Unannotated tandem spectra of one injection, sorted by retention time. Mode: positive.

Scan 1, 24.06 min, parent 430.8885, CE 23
51.076:17 89.933:20 128.142:17 191.142:16 191.928:19 289.908:18 305.078:18 320.856:20 357.321:19 359.029:31 361.026:100 373.992:20

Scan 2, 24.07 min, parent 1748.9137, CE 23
171.397:83 188.020:83 191.120:96 203.426:85 247.341:84 258.071:80 270.166:97 320.851:99 422.358:100 461.475:89 466.570:91 509.516:96 642.909:88 651.000:95

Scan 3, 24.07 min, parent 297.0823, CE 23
52.434:86 54.266:82 55.431:84 59.852:87 65.568:93 94.151:89 96.487:90 127.470:100 147.891:80 171.232:79 181.284:93

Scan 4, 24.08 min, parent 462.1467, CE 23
83.956:83 126.897:100 228.939:96 267.212:91

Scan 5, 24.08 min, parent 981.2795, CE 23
128.877:68 248.291:78 251.886:74 355.070:83 539.644:69 587.043:84 648.626:100 931.596:78

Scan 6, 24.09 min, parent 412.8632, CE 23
111.846:70 282.904:100 357.399:80

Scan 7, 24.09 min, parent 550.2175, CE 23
202.066:100 240.910:56 376.262:64 487.868:54

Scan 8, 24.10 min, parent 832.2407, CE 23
103.085:7 149.044:9 221.085:14 239.095:17 281.052:12 299.062:34 355.070:100 359.029:18 415.038:20 429.089:19 489.055:8 503.100:6 536.376:6

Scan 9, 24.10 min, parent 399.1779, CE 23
83.073:2 87.958:2 89.981:2 144.114:2 160.207:2 255.227:2 324.871:2 399.178:100

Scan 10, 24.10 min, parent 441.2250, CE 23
61.006:4 72.888:4 92.979:4 138.000:4 138.962:4 142.975:4 169.102:4 237.301:4 327.109:4 338.253:4 376.205:4 441.225:100

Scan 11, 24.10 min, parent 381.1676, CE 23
50.972:5 52.079:5 65.906:6 75.015:5 138.907:6 261.786:5 373.025:7 381.167:100

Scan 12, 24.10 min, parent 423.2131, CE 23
113.918:7 166.057:8 336.205:9 351.374:7 382.055:7 397.413:8 423.214:100

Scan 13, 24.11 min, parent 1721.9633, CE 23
152.833:55 169.005:47 178.815:48 281.161:57 308.306:65 408.237:51 431.886:46 437.229:47 546.381:48 1108.326:57 1138.923:56 1721.950:100

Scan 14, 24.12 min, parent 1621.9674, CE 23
154.316:24 203.756:23 219.983:28 274.634:22 342.054:22 428.454:22 606.938:26 1621.958:100

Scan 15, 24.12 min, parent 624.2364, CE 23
81.029:46 235.831:47 239.095:51 295.104:100 329.215:43 386.469:47 410.823:44 454.267:53

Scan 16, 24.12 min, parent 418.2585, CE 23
51.020:43 76.050:40 76.914:44 170.122:47 175.011:49 337.951:45 350.891:100 357.092:53 370.164:51 411.052:46

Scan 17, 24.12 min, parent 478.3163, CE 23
62.536:99 68.068:98 68.881:90 102.463:98 133.667:95 183.632:100 452.189:86

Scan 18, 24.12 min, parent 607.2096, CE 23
106.857:84 192.842:100 210.166:84 228.065:88

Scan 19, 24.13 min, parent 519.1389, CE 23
78.086:67 101.030:60 193.785:48 245.907:47 299.062:100 316.962:49 345.181:47 415.035:53 434.121:48

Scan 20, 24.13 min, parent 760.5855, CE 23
184.073:100 281.052:31 299.061:62 300.062:38 301.061:30 355.070:23 359.029:27 361.026:24 415.037:27 417.036:25 429.089:30 431.088:34 505.105:54 760.586:23

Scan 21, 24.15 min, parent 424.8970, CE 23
85.946:100 153.194:88

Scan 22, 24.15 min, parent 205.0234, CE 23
87.066:11 87.869:10 176.895:9 205.023:100

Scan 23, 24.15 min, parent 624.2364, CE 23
71.105:63 88.978:100 153.902:68 424.110:75 572.698:68 584.275:69

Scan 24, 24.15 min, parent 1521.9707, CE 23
196.610:23 206.941:23 223.783:27 224.480:23 411.540:23 471.017:23 500.732:23 1021.602:24 1521.974:100

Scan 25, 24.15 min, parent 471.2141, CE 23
85.234:29 96.143:23 109.021:25 114.416:31 134.676:26 139.938:23 140.403:25 145.667:25 147.662:22 178.663:26 209.343:23 236.323:24 471.214:100

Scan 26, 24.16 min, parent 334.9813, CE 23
66.030:42 97.856:47 102.932:38 205.023:100

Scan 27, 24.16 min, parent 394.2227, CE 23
69.074:80 71.026:81 76.938:83 212.164:82 272.939:100 293.921:85

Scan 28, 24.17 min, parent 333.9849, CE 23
50.105:69 50.508:61 73.453:69 86.017:71 161.869:69 204.027:100

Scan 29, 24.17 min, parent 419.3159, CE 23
90.977:71 186.102:60 224.124:64 235.882:69 310.178:62 350.894:100 409.161:65

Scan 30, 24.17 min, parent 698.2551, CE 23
73.955:27 80.948:28 92.127:24 95.861:29 217.778:23 221.085:36 239.095:100 286.047:29 295.104:68 369.124:61 501.419:26 642.364:26 695.159:31

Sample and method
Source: Homo sapiens
Instrument: Thermo Orbitrap Exploris 240
Study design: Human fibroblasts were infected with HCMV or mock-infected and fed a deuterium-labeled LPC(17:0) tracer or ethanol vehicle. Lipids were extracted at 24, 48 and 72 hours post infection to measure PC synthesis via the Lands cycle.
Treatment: mock infection
Time: 24 hours post infection
Material: cultured fibroblast cells
Strain: HFF-hTERT fibroblasts
This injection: infection status: Uninfected
Project: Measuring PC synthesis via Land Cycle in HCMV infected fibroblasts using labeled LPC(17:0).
